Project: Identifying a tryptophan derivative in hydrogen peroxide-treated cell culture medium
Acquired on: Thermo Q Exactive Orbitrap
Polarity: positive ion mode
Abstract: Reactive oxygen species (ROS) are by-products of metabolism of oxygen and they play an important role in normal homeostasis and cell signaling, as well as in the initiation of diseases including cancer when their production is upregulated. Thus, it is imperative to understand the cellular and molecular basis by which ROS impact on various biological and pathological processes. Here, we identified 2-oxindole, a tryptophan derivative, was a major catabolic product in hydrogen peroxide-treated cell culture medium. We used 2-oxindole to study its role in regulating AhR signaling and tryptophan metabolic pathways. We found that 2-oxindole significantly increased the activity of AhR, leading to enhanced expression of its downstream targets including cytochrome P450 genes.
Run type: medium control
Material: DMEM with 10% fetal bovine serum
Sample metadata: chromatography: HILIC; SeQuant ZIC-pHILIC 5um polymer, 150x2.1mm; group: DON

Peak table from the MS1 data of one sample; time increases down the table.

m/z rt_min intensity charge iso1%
746.5688 2.67 3.4e5 1 46
300.1979 2.70 2.1e6 2 28
366.3720 2.70 1.5e6 1 22
384.7709 2.70 5.4e5 2 41
364.3562 2.70 5.2e5 1 25
362.3406 2.70 4.5e5 1 32
312.3251 2.73 1.1e6 1 22
452.3206 2.73 6.9e5 1 24
310.3094 2.73 5.8e5 1 21
425.3726 2.73 4.4e5 1 28
338.3407 2.77 9.2e6 1 22
326.3045 2.77 2.1e6 1 18
354.3355 2.77 9.8e5 1 23
466.1744 2.77 8.3e5 1 21
347.2471 2.77 6.3e5 1 25
405.2888 2.77 6.1e5 1 27
350.3043 2.77 5.6e5 1 24
352.3199 2.77 5.2e5 1 22
174.1274 2.79 1.1e7 1 11
328.3201 2.79 7.6e6 1 19
284.2940 2.79 2.1e6 1 16
293.1901 2.79 1.7e6 2 28
307.1895 2.79 1.2e6 1 22
340.2836 2.79 3.9e5 1 20
360.3249 2.79 3.9e5 1 30
308.2938 2.79 3.6e5 1 21
369.3459 2.79 3.6e5 1 22
299.2572 2.79 3.3e5 - -
393.2847 2.83 7.0e6 1 19
282.2783 2.83 2.1e6 1 15
376.2583 2.83 1.6e6 1 22
306.2781 2.83 1.1e6 1 20
348.2886 2.83 8.4e5 1 22
500.3780 2.83 6.8e5 1 27
703.5733 2.83 6.5e5 1 46
328.2473 2.83 5.9e5 1 19
416.2266 2.83 5.8e5 1 26
295.2259 2.83 5.2e5 - -
270.2783 2.83 4.9e5 1 17
294.2055 2.83 4.4e5 1 17
297.2416 2.83 4.2e5 1 18
279.1582 2.83 4.1e5 - -
558.4200 2.83 4.1e5 1 31
300.2888 2.85 1.3e7 1 16
259.1897 2.85 1.5e6 1 15
316.1356 2.85 1.2e6 1 20
279.2311 2.85 9.4e5 1 19
387.1907 2.85 7.9e5 - -
272.2000 2.85 7.3e5 1 18
280.2626 2.85 6.6e5 1 17
286.2368 2.85 5.8e5 1 18
277.1790 2.85 4.3e5 - -
326.2104 2.85 4.2e5 1 31
271.2260 2.85 4.1e5 - -
295.1894 2.85 4.0e5 - -
327.0071 2.85 3.8e5 - -
404.2056 2.89 4.3e7 1 24
387.1789 2.89 3.0e7 1 23
331.2159 2.89 1.1e7 1 22
149.0231 2.89 5.4e6 1 7
177.0543 2.89 4.4e6 1 7
267.1219 2.89 3.3e6 1 12
223.0960 2.89 3.2e6 1 9
105.0702 2.89 2.6e6 1 5
442.3362 2.89 1.4e6 1 24
432.2370 2.89 1.2e6 1 23
311.1843 2.89 1.1e6 1 17
121.0649 2.89 1.0e6 1 7
430.2019 2.89 9.9e5 1 23
307.2158 2.89 9.7e5 1 22
272.2575 2.89 9.1e5 1 16
508.1791 2.89 8.0e5 1 28
118.0653 2.89 5.2e5 - -
277.7109 2.89 5.2e5 2 31
239.1271 2.89 4.6e5 - -
190.0495 2.89 4.5e5 - -
256.2626 2.89 4.1e5 - -
243.1824 2.92 7.2e6 2 23
384.2945 2.92 2.2e6 1 17
232.1689 2.92 6.7e5 - -
258.2056 2.92 6.5e5 - -
241.0851 2.92 5.3e5 - -
367.2680 2.92 5.2e5 1 24
210.1344 2.92 4.9e5 - -
413.1753 2.92 3.9e5 1 27
119.0493 2.92 3.6e5 - -
209.0592 2.95 6.9e5 - -
288.1044 2.98 5.8e6 1 15
194.1396 2.98 4.1e5 - -
300.1586 3.00 3.1e7 1 19
316.2109 3.00 2.5e6 1 16
206.0664 3.00 1.2e6 - -
256.1688 3.00 8.4e5 1 16
213.0905 3.00 5.5e5 - -
255.1583 3.00 5.1e5 - -
91.0547 3.00 4.1e5 - -
272.1847 3.00 3.9e5 - -
228.1953 3.02 3.9e6 1 12
309.2261 3.02 3.2e6 1 13
326.2527 3.02 2.0e6 1 14
